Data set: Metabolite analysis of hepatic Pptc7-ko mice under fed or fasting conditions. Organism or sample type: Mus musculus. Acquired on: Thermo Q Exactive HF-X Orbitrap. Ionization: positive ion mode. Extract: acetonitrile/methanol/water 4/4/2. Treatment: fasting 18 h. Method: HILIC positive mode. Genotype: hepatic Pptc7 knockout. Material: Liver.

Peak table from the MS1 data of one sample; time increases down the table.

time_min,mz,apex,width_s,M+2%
1.07,226.1799,3.8e5,10,-
1.08,177.0658,1.4e6,7,-
1.08,244.1908,3.2e5,9,-
1.08,166.0976,2.8e5,6,-
1.09,245.0590,2.7e5,10,-
1.10,960.5427,9.7e5,6,20
1.10,154.0498,8.1e5,6,-
1.10,712.3007,5.3e5,6,-
1.10,357.1992,4.4e5,4,-
1.10,520.2705,2.7e5,10,-
1.11,168.0655,1.2e6,12,-
1.11,247.1151,6.4e5,6,-
1.11,150.0550,5.3e5,12,-
1.11,414.1742,4.4e5,14,-
1.12,432.2801,7.5e5,8,-
1.12,603.5343,6.1e5,6,-
1.12,601.5187,3.3e5,7,-
1.12,378.2657,3.0e5,31,-
1.13,771.5139,7.3e5,6,-
1.13,575.5031,7.1e5,7,-
1.14,685.4354,2.9e6,26,-
1.14,577.5191,1.6e6,7,12
1.14,721.5067,1.3e6,49,-
1.14,181.0284,9.7e5,37,-
1.14,395.1674,6.2e5,11,-
1.14,165.0509,5.3e5,33,-
1.14,434.3123,5.3e5,26,-
1.14,726.4620,4.0e5,19,-
1.14,298.1681,3.1e5,7,-
1.14,749.5318,3.1e5,7,-
1.14,112.0508,3.0e5,16,-
1.14,361.2735,3.0e5,38,-
1.14,222.0548,2.5e5,26,-
1.15,138.1277,1.2e6,95,-
1.15,256.0749,3.0e5,8,-
1.15,219.0629,2.9e5,9,-
1.15,210.0584,2.9e5,7,-
1.15,268.9984,2.8e5,18,-
1.17,251.0902,7.0e5,11,-
1.18,296.0988,2.7e6,11,-
1.18,664.2975,1.4e6,11,-
1.18,476.3064,5.1e5,9,-
1.20,183.1128,3.1e5,9,-
1.21,914.5454,7.0e5,11,-
1.22,181.1070,7.6e5,11,-
1.22,392.2118,7.6e5,6,-
1.23,304.2845,9.3e5,34,-
1.23,167.0816,2.5e5,22,-
1.25,913.5425,2.2e6,11,-
1.25,288.1493,1.0e6,6,-
1.25,421.3170,4.1e5,49,-
1.25,189.1233,3.6e5,7,-
1.26,460.2690,6.2e5,45,-
1.26,252.1085,3.2e5,12,-
1.28,261.2171,2.5e5,9,-
1.30,520.3326,3.9e5,10,-
1.30,154.0862,3.9e5,14,-
1.31,385.2735,3.7e5,6,-
1.34,256.8503,3.2e5,6,-
1.35,384.7719,7.1e5,6,-
1.36,69.0454,1.4e6,15,-
1.36,695.4992,3.8e5,36,-
1.36,564.3587,3.0e5,12,-
1.38,496.2726,1.1e6,13,-
1.38,357.1992,6.9e5,5,-
1.38,474.3581,3.6e5,8,-
1.38,687.4422,3.2e5,25,-
1.38,558.2470,2.8e5,35,-
1.39,446.2535,4.8e5,26,-
1.39,731.4909,4.3e5,6,-
1.39,270.3154,2.4e5,53,-
1.43,112.0589,2.7e5,38,-
1.46,722.5091,6.8e5,50,-
1.46,750.5188,2.5e5,28,-
1.46,417.2172,2.4e5,47,-
1.47,115.0505,2.4e5,9,-
1.50,286.2739,2.5e5,38,-
1.55,608.3888,2.4e5,15,-
1.56,167.0927,9.3e5,14,-
1.56,694.4957,8.0e5,36,-
1.56,187.1440,4.6e5,20,-
1.57,680.4799,2.5e6,62,11
1.57,708.5114,1.3e6,43,13
1.57,482.2936,1.2e6,18,-
1.57,465.2861,9.4e5,19,-
1.57,104.0710,8.6e5,9,-
1.57,544.2679,7.1e5,17,-
1.57,358.3678,5.6e5,8,-
1.57,523.2893,5.5e5,17,-
1.57,666.4632,5.4e5,35,-
1.57,150.0583,5.0e5,10,-
1.57,164.9673,2.7e5,37,-
1.57,643.2850,2.4e5,23,-
1.58,146.9803,1.3e6,48,-
1.58,129.0659,2.5e5,53,-
1.59,144.9821,2.9e6,46,-
1.59,107.9671,2.4e6,54,-
1.59,148.9934,1.6e6,53,-
1.59,123.9409,1.4e6,73,-
1.59,113.0712,7.0e5,18,-
